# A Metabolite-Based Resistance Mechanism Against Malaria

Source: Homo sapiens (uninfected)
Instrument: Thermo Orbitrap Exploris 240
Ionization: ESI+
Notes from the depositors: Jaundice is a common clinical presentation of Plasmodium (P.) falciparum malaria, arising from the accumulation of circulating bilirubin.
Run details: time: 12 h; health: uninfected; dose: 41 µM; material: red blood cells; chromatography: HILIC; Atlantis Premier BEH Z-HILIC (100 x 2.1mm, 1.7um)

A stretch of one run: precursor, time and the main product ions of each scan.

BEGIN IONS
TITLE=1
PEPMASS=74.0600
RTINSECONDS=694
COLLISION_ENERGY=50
46.0651 100
74.0603 7
END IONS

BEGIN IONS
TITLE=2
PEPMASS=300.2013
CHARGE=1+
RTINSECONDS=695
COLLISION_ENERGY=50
86.3616 76
101.3106 82
104.4384 100
178.0835 75
END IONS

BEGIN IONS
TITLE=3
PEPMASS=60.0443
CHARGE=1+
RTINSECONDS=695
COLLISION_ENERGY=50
42.0338 2
43.0178 37
60.0444 100
END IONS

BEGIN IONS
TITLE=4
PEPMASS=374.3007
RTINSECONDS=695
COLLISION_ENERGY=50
70.5838 88
113.6818 88
264.2690 92
287.1973 100
333.2577 89
END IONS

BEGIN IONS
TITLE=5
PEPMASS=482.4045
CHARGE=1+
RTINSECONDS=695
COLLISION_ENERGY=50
58.9785 77
75.2689 90
94.9897 82
480.3120 100
END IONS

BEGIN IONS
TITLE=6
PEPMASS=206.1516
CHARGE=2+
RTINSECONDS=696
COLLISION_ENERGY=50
55.0542 1
56.0494 1
58.0651 28
59.0728 2
60.0807 8
67.0540 1
69.0335 1
70.0651 17
81.0338 1
84.0807 31
98.0780 1
98.0966 2
99.1046 1
128.1078 3
130.0862 1
138.0912 5
143.1543 1
144.1020 1
183.1497 2
183.6222 1
184.1568 5
195.1496 2
206.1518 100
240.1694 1
241.1544 10
286.2118 1
352.2221 1
354.2405 1
END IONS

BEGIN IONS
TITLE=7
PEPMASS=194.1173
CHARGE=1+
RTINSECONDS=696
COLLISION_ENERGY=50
57.9885 8
57.9922 7
58.0651 25
59.0731 8
85.9851 7
107.0493 28
135.0440 100
160.9958 7
194.1177 61
END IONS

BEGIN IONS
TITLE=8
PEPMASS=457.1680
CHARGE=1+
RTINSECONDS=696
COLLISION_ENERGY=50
58.0651 69
127.0326 100
192.0587 52
310.1163 68
326.1097 34
END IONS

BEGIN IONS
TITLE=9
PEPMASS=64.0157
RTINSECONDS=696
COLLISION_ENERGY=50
45.2127 77
47.7511 84
57.0501 100
57.2236 91
END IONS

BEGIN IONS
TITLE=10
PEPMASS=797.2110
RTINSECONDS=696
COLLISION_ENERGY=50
467.6444 92
489.5414 82
559.0535 89
572.1119 91
579.7088 86
589.7906 80
644.8306 84
671.8102 100
673.5071 94
763.4458 99
END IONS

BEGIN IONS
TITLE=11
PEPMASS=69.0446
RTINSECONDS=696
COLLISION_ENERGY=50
40.0196 7
40.8903 8
41.3807 8
43.1564 8
43.6085 8
43.9023 8
44.6774 8
44.7275 9
44.9640 9
45.7108 9
46.0160 8
46.8642 9
49.6218 8
49.8976 9
51.0433 7
53.0593 9
56.1645 8
57.4308 8
57.4779 8
60.4628 10
61.1209 8
64.0845 9
65.3782 9
67.0093 9
69.0447 100
END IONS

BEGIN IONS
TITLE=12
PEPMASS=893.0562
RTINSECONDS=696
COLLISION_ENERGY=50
110.0715 100
112.3798 36
131.5968 48
158.3768 43
203.6022 45
362.0912 44
422.9915 42
END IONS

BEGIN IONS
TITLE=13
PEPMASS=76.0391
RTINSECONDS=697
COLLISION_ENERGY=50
41.8559 56
51.6024 60
52.5180 56
72.2123 67
76.0390 100
END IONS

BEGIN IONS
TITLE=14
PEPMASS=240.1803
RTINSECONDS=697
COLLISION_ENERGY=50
58.0652 100
90.2933 70
94.4729 76
140.2456 61
144.7854 76
160.2892 66
219.9496 68
END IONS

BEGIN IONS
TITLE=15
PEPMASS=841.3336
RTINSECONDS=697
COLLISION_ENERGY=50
489.0652 100
530.1426 88
END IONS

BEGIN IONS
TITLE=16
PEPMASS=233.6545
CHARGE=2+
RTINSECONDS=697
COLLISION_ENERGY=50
70.0650 100
94.3530 86
115.9476 95
129.2212 89
338.5053 82
END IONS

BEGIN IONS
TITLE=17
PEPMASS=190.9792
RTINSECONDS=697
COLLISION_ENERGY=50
48.1562 81
52.9078 82
75.0696 83
187.0820 100
END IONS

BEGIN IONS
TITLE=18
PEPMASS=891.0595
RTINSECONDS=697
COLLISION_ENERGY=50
633.0817 100
687.9537 84
723.6121 92
END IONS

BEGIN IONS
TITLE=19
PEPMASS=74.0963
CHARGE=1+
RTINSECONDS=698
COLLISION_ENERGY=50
46.0651 11
74.0964 100
END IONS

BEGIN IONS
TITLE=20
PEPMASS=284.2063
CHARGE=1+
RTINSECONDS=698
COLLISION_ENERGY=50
78.0050 80
93.9401 82
100.0049 82
236.7576 92
236.7989 100
END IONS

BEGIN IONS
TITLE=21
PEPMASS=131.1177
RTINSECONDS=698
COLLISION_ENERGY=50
88.0757 14
131.1182 100
END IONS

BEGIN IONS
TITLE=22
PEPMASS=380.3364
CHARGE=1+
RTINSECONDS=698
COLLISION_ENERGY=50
70.7909 100
71.4001 97
158.1911 78
160.3136 78
179.1694 81
269.8357 80
END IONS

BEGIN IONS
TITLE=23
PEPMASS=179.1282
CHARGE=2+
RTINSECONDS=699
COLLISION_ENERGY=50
56.0495 6
58.0651 9
59.0491 4
59.0730 9
59.1614 3
60.0808 14
65.9373 4
67.0542 27
70.0650 41
84.0807 100
85.0649 14
92.0781 21
96.0808 11
97.0885 6
124.0760 15
141.1028 4
142.0868 6
147.6121 19
152.0710 26
169.0970 9
179.1287 33
183.1480 17
228.1705 31
229.1547 25
254.1882 4
281.1468 5
281.8494 4
340.2236 13
END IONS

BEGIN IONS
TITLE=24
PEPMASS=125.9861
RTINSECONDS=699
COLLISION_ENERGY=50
84.9170 15
84.9593 18
108.0442 100
END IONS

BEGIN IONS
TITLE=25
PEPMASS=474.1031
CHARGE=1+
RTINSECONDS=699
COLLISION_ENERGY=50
53.9522 52
66.0891 43
146.0722 44
184.0738 100
END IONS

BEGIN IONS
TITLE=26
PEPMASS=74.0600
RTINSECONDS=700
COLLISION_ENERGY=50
46.0651 100
74.0601 5
END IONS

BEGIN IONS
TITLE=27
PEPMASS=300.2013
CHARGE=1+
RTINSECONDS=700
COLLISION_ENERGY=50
53.8663 99
58.4333 88
66.6965 90
71.2571 93
162.0937 96
171.5375 100
180.7364 85
195.4910 88
259.0763 94
END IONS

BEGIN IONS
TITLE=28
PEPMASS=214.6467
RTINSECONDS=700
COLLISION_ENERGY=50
84.0809 100
93.0910 56
120.5994 56
170.9966 56
END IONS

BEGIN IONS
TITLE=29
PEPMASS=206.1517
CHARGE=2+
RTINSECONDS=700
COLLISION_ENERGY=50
56.0494 1
58.0651 27
59.0729 2
60.0807 8
67.0542 1
70.0650 14
81.0333 1
84.0807 29
85.0647 1
85.0842 1
98.0778 1
98.0963 2
128.1071 3
130.0864 1
138.0914 3
143.1543 1
144.1388 1
161.6277 1
183.1489 3
184.1567 5
184.6582 1
195.1487 1
206.1518 100
240.1698 1
241.1547 10
284.1964 1
352.2252 1
354.2415 1
END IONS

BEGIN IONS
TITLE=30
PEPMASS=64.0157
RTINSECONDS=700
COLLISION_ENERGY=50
50.9865 100
END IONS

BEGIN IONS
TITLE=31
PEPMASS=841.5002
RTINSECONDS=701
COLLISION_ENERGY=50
401.1948 91
414.6898 92
419.7842 88
423.4825 88
424.3211 89
429.6539 100
440.6333 86
473.5228 95
508.9893 93
551.8584 79
578.8900 88
603.1133 99
631.3950 95
783.1985 72
END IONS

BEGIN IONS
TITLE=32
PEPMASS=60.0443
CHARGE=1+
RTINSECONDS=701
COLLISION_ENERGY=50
42.0337 2
43.0178 35
60.0443 100
END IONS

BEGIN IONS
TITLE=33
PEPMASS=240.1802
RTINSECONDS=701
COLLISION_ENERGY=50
58.0651 100
139.0546 32
143.0041 33
END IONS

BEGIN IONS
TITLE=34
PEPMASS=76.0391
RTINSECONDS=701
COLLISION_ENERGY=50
49.5164 100
55.1777 91
END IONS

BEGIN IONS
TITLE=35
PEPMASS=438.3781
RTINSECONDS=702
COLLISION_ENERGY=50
141.8605 100
180.6582 87
END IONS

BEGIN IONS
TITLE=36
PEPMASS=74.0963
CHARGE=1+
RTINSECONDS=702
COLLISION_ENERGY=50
46.0651 11
74.0964 100
END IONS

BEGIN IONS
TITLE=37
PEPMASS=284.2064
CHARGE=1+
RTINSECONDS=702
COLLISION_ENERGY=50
50.0871 100
74.4314 89
82.0049 100
87.5408 94
158.5837 88
END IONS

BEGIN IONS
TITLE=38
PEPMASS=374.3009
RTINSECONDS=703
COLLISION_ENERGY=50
51.8053 78
54.1551 77
75.7907 75
89.1305 82
132.1362 79
206.9299 100
301.6494 82
END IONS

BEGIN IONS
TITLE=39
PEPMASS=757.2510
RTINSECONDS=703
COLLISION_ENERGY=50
118.2113 82
122.6669 86
197.9882 100
353.1758 83
361.2418 95
END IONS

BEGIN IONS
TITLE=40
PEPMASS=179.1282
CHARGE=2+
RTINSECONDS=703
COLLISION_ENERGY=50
56.0495 4
57.0697 3
58.0650 9
59.0491 3
59.0728 7
60.0807 9
67.0542 26
70.0651 44
84.0807 100
85.0647 17
92.0783 24
95.0494 5
96.0805 9
97.0888 5
124.0756 9
125.0844 3
141.1025 6
142.0860 7
147.6126 21
152.0706 30
169.0973 11
179.1286 32
183.1490 13
207.1490 3
228.1709 37
229.1538 27
254.1876 3
340.2231 12
END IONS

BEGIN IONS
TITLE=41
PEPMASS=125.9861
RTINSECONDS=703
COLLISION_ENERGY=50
43.9478 17
84.9598 22
108.0444 100
END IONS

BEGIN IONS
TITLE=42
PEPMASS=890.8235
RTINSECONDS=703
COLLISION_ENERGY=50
433.2204 98
472.9122 93
864.0527 100
END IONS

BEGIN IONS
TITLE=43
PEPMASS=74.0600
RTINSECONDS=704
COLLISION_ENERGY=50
46.0651 100
74.0601 6
END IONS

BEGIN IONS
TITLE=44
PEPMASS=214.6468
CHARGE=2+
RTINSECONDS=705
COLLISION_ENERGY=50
67.0544 44
70.0652 77
80.9502 27
81.8919 29
82.5357 29
84.0810 100
85.5777 27
90.0551 38
92.0530 26
92.0785 28
93.1771 24
95.0783 26
103.4051 27
107.2140 26
128.3208 26
152.0707 47
END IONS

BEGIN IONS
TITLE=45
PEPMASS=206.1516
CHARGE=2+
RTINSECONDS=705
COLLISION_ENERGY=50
58.0651 26
59.0729 2
60.0807 7
67.0542 1
69.0334 1
70.0651 14
84.0807 29
85.0644 1
98.0785 1
98.0964 1
112.0763 1
128.1072 3
130.0863 1
138.0914 4
143.1537 1
144.1383 1
161.6280 1
171.1493 1
183.1494 3
184.1570 5
184.6590 1
195.1492 2
197.1455 1
206.1519 100
240.1708 1
240.2065 1
241.1546 9
352.2256 1
END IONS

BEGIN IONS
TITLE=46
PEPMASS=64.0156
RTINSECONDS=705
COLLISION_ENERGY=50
40.3907 91
45.1677 100
END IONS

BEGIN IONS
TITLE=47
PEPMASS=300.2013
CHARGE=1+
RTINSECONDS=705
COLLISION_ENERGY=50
53.8611 93
62.9550 83
63.3835 91
116.4067 100
END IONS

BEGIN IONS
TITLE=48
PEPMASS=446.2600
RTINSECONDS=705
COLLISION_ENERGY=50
70.0652 100
75.0985 38
84.0812 38
173.9746 36
END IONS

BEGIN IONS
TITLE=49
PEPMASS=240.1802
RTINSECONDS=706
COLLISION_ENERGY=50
58.0652 100
59.8920 47
117.9914 47
END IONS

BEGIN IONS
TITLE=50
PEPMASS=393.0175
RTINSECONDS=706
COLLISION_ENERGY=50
64.0316 37
142.9486 100
159.0289 46
160.0591 38
181.0097 94
256.9805 46
265.2804 40
267.8941 36
322.2537 81
END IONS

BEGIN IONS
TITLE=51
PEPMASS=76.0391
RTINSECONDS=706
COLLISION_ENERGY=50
46.6272 84
51.4173 68
65.4655 76
76.0394 100
END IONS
